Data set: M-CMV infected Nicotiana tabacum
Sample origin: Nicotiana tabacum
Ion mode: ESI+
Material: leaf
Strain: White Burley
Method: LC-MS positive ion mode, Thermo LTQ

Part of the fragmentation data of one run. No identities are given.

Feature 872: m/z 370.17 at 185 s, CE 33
m/z:
335.21 352.88 177.06 352.20 327.43 159.11
Height:
100.0 49.0 16.9 7.6 6.9 3.0

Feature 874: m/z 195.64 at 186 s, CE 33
m/z:
163.81 163.08 178.07 177.01 181.78
Height:
100.0 29.1 9.1 7.5 4.9

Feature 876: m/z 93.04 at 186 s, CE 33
m/z:
93.07 60.82
Height:
100.0 1.4

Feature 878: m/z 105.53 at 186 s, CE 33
m/z:
87.98 89.00 72.85 86.93 59.99 76.90
Height:
100.0 52.8 47.5 38.1 20.7 12.3

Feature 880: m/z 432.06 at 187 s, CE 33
m/z:
235.16 217.20 415.06 199.09 253.05 167.02 397.08 149.02 413.33 269.08 395.89 414.25 252.15 201.22 361.27 321.04 385.30 416.37 421.59 270.10 322.78 319.03
Height:
100.0 32.0 26.5 25.4 19.9 16.0 15.2 11.3 7.5 6.8 6.7 5.7 5.4 3.8 3.6 3.4 2.9 2.8 2.5 2.4 2.4 2.3

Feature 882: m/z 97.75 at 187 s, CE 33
m/z:
97.97 69.00 54.72
Height:
100.0 2.2 1.5

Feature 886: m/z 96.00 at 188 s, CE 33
m/z:
95.91 94.97
Height:
100.0 67.8

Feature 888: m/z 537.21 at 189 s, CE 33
m/z:
519.20 375.15 343.23 357.28 505.27 301.33
Height:
100.0 47.9 32.4 12.1 3.6 2.6

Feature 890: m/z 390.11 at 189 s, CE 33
m/z:
372.73 355.12 197.17 371.10
Height:
100.0 29.8 17.4 2.5

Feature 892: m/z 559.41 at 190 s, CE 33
m/z:
527.41 528.38 541.33 483.27 485.29 542.27
Height:
100.0 24.9 7.0 4.0 3.3 2.3

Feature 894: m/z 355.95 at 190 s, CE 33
m/z:
338.92 320.29 337.19 267.20 195.23 147.09 327.34 285.06
Height:
100.0 10.4 4.1 2.9 2.7 2.4 2.2 2.1

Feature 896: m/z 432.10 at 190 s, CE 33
m/z:
217.09 199.22 235.15 414.30 413.21 379.09 201.24 397.03 415.44 317.25 219.14 269.18 395.86 361.40 157.01 371.33 387.43
Height:
100.0 30.7 30.2 26.0 9.4 8.3 7.6 7.1 6.7 3.6 3.5 3.3 3.1 2.9 2.8 2.6 2.4

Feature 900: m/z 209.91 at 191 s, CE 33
m/z:
193.00 177.94 192.21 191.12 133.98 135.05 176.98 164.01 181.02 163.04 135.93 165.13 182.11 167.10 151.12 165.98 174.98 149.03 150.13 195.87 153.15 136.92
Height:
100.0 63.6 44.5 38.7 29.0 15.0 14.3 9.2 8.4 6.9 5.7 4.5 4.4 4.3 4.2 4.0 4.0 3.5 3.1 3.0 2.3 2.2

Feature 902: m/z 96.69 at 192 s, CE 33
m/z:
96.83 79.11
Height:
100.0 0.1

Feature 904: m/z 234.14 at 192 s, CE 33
m/z:
217.10
Height:
100.0

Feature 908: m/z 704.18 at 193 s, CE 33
m/z:
686.19 524.26 542.25 654.27 492.30
Height:
100.0 39.6 18.6 4.9 2.5

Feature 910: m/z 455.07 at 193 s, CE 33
m/z:
239.16
Height:
100.0

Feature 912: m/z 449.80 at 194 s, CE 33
m/z:
431.40 432.62 439.77 367.99 287.19 420.30 403.26 421.21 433.49 417.53 416.44 295.26 434.73 426.48 358.65 332.59 430.35 284.08 215.06 382.37 405.40 281.38
Height:
100.0 97.8 73.8 70.1 69.0 56.6 49.2 46.2 42.8 42.6 39.8 38.0 36.6 30.5 28.3 27.0 26.1 25.9 24.0 23.8 23.1 21.9

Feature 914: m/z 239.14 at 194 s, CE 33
m/z:
221.12 220.05 197.22 211.27 207.17 222.00 194.05 133.02 193.07 203.05 118.86 191.94 125.04 208.17 150.42 135.06 164.23 206.06 177.10 140.13 195.07 151.14
Height:
100.0 37.5 28.0 23.9 20.8 17.7 16.7 16.1 15.6 14.8 9.6 8.5 7.9 7.6 7.6 7.4 7.1 6.9 6.9 6.9 6.6 6.3

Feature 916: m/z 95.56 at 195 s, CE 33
m/z:
95.86 66.89
Height:
100.0 0.7

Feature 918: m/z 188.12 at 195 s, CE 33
m/z:
169.96
Height:
100.0

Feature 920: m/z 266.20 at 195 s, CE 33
m/z:
231.06
Height:
100.0

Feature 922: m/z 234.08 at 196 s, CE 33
m/z:
216.99
Height:
100.0

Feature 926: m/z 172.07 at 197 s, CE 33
m/z:
154.97 153.10 89.01
Height:
100.0 3.9 2.1

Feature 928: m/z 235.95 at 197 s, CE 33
m/z:
158.99 218.81 218.15
Height:
100.0 8.3 5.7

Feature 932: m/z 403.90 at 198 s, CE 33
m/z:
225.01 123.00 207.09 181.15 185.09 367.62 369.34 180.43 386.30 151.12 149.09 385.33 368.71 189.06 361.27
Height:
100.0 62.4 21.5 17.8 5.2 3.8 3.7 3.6 3.3 3.3 3.0 2.5 2.4 2.4 2.3

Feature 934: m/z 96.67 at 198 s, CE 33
m/z:
96.91 95.81
Height:
100.0 90.3

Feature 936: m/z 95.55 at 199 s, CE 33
m/z:
95.94 94.93
Height:
100.0 85.5

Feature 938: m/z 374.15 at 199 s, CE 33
m/z:
339.20 321.02 127.04 338.47 230.99 217.07 249.00 303.11 235.00 194.94 199.07 266.15 248.08 171.08 188.99 175.05 145.00 357.11 212.95 186.99 157.13
Height:
100.0 60.8 35.1 25.7 25.0 24.0 20.8 16.9 13.2 11.8 11.0 9.6 9.0 7.7 4.9 4.6 3.7 3.6 3.3 2.7 2.6

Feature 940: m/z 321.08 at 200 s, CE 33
m/z:
182.10 302.93
Height:
100.0 21.6

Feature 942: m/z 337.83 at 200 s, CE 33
m/z:
319.35 301.17 320.24 321.16 328.02 304.50 311.52 305.23 295.40 206.00 318.57 247.92 175.19 291.27 297.23 306.41 322.69 204.85 290.21 310.46 277.16 323.91
Height:
100.0 84.8 57.8 53.9 40.8 34.5 31.7 30.5 30.3 27.6 23.9 19.9 16.1 15.2 14.4 13.8 13.4 12.8 12.5 12.3 11.4 10.8

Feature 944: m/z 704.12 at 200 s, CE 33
m/z:
686.32 524.27 685.68 542.31 492.27 654.45 541.45 540.40
Height:
100.0 46.9 20.8 10.1 4.7 4.6 2.7 2.4

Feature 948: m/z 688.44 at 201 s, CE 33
m/z:
526.20 494.25 525.43 656.25 655.58 524.47 670.49 508.57
Height:
100.0 95.7 28.0 26.2 12.8 7.6 2.4 2.3

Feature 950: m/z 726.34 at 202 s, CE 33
m/z:
708.31 676.38 709.46 694.45 632.45 677.45 543.32 695.46 650.38
Height:
100.0 28.4 17.7 15.0 8.4 6.6 6.0 3.0 2.1

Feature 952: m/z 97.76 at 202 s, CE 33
m/z:
97.92 68.93 69.92
Height:
100.0 2.8 0.7

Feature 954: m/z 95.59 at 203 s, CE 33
m/z:
95.89 94.96
Height:
100.0 75.2

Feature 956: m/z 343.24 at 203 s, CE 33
m/z:
207.06 204.07 325.08 206.10 281.26 326.14 205.17 282.21 208.11 159.95 148.01
Height:
100.0 85.3 49.9 39.2 38.6 17.1 11.8 8.7 5.6 5.2 2.9

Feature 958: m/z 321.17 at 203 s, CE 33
m/z:
182.01 303.07 164.14
Height:
100.0 12.3 3.1

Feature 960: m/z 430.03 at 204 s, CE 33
m/z:
413.13 251.22 412.40 411.47 269.32 403.35 402.11 385.44 388.93 267.34 398.15 397.13 391.43 203.19 341.16 340.08 319.06 320.96 394.37 384.61 401.22 162.98
Height:
100.0 81.6 50.2 37.4 27.1 25.3 23.6 23.0 22.3 16.7 16.6 15.3 14.8 14.6 14.5 14.3 14.1 12.6 12.3 11.7 11.2 10.8

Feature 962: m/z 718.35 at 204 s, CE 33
m/z:
686.27 524.27 556.12 654.44 555.43 492.41
Height:
100.0 53.0 13.3 4.8 4.1 3.8

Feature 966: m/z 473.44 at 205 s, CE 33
m/z:
163.04 164.14 375.38 455.38
Height:
100.0 8.3 5.9 2.0

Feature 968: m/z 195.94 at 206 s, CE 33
m/z:
163.91 162.94 177.06 135.96 178.08 181.81 168.17
Height:
100.0 12.2 9.6 5.6 4.4 4.1 2.5

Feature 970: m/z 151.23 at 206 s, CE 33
m/z:
122.91 124.01 151.09
Height:
100.0 27.2 24.1

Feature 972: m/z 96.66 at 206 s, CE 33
m/z:
96.82 68.94 54.94 67.94
Height:
100.0 0.8 0.4 0.3

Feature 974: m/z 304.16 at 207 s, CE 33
m/z:
285.18 287.00 286.23 257.27 258.31 199.11
Height:
100.0 73.6 60.8 29.8 20.1 16.6

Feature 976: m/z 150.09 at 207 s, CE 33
m/z:
122.93 121.93 149.96
Height:
100.0 11.6 2.5

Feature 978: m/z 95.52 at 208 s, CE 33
m/z:
95.81 94.93
Height:
100.0 91.4

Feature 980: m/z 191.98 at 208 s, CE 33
m/z:
175.00
Height:
100.0

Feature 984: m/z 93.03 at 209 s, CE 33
m/z:
92.93 60.94 75.01 73.88
Height:
100.0 0.9 0.8 0.8

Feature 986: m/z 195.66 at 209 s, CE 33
m/z:
163.97 163.16 178.04 177.03 181.80 179.04
Height:
100.0 34.1 10.5 7.8 4.6 2.3

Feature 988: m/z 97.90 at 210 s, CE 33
m/z:
97.95 54.91 69.00
Height:
100.0 1.7 1.1

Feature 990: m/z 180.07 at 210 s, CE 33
m/z:
163.00 134.04 132.92 161.96 132.05 160.91 134.96 151.08 164.04 148.08 146.92 180.11 123.11 135.95
Height:
100.0 42.8 40.1 15.0 11.3 9.0 7.8 6.5 6.5 6.0 5.3 3.8 3.3 2.0

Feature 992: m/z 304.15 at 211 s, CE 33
m/z:
286.81 199.13 286.04 285.20
Height:
100.0 16.7 9.1 4.4

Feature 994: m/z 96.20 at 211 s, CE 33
m/z:
95.88 95.08
Height:
100.0 82.2

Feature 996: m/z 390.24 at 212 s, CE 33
m/z:
313.33 371.35 372.37 314.35 325.26 326.27 344.35 343.39 373.29 327.22 315.43 358.22 345.42 312.28 376.10
Height:
100.0 75.0 53.3 40.4 37.7 26.6 11.9 11.9 11.1 6.3 4.5 3.9 2.1 2.1 2.0

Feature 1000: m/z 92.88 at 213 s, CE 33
m/z:
92.91 90.93
Height:
100.0 1.1

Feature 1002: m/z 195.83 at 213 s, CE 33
m/z:
163.95 162.97 178.07 177.10 181.91 181.22
Height:
100.0 16.4 6.0 4.6 2.5 2.0

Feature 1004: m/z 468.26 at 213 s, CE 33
m/z:
433.28
Height:
100.0

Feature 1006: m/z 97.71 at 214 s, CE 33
m/z:
97.85 68.83 54.90 79.04
Height:
100.0 2.7 1.8 1.1

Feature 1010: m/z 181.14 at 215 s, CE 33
m/z:
134.01 133.05 135.07 136.04 162.05 160.96 162.99 132.17
Height:
100.0 55.7 40.4 5.1 4.1 2.5 2.2 2.1

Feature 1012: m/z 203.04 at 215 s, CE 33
m/z:
159.10 185.07 158.24 160.16 184.23 175.11
Height:
100.0 15.0 13.3 7.2 4.9 4.1

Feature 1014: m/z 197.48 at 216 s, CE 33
m/z:
180.96 179.91
Height:
100.0 3.7

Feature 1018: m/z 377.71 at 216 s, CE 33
m/z:
359.15 358.17 360.35 333.23 345.36 300.30 315.20 343.34 346.39 331.13 198.08 313.34 344.44 328.25 334.43 368.17 225.95 330.24 314.16 329.01 332.17 219.47
Height:
100.0 33.8 29.7 25.4 14.8 14.3 13.9 12.9 10.5 9.5 9.3 8.7 8.3 8.2 7.6 7.4 7.4 7.3 6.9 6.9 6.7 6.4
